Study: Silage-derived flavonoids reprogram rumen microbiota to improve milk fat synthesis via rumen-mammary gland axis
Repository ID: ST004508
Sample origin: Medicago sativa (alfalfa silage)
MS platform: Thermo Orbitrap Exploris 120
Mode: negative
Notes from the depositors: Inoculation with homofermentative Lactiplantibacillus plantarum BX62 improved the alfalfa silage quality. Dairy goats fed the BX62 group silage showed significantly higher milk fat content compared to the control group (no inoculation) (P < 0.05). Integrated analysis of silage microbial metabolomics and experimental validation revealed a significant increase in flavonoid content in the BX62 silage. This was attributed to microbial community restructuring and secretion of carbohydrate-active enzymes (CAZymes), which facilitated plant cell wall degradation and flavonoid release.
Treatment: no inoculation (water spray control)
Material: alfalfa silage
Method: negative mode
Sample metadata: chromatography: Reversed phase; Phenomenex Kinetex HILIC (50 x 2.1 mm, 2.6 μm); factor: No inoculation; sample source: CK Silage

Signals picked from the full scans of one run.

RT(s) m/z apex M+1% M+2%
24 343.1228 1.2e6 - -
24 230.1133 1.2e6 - -
24 176.0557 1.2e6 - -
24 401.1281 1.1e6 - -
25 232.1179 7.3e6 10 -
25 206.0483 5.8e6 - -
25 236.0587 4.5e6 - -
25 231.0975 4.2e6 - -
25 334.0804 3.9e6 - -
25 185.0922 3.2e6 - -
25 201.0871 3.2e6 - -
25 351.0765 2.3e6 - -
25 419.0429 2.0e6 - -
25 175.0603 2.0e6 - -
25 255.1072 1.9e6 - -
25 330.0667 1.6e6 - -
25 159.0291 1.5e6 - -
25 337.0931 1.5e6 - -
25 445.1543 1.5e6 - -
25 349.0549 1.4e6 - -
25 391.1010 1.2e6 - -
25 226.0824 1.2e6 - -
25 371.1179 1.2e6 - -
25 185.0559 1.1e6 - -
25 333.0777 1.1e6 - -
25 403.1442 1.0e6 - -
25 336.0601 1.0e6 - -
25 203.0664 1.0e6 - -
25 228.0984 9.9e5 - -
25 217.1183 4.5e6 9 -
25 297.0814 3.8e6 - -
25 252.9785 3.7e6 - -
25 243.0611 3.6e6 - -
25 367.0536 3.5e6 - -
25 148.0431 3.1e6 - -
25 235.0811 2.4e6 - -
25 229.0818 2.2e6 - -
25 346.0437 2.1e6 - -
25 243.0974 2.0e6 - -
25 244.1290 1.9e6 - -
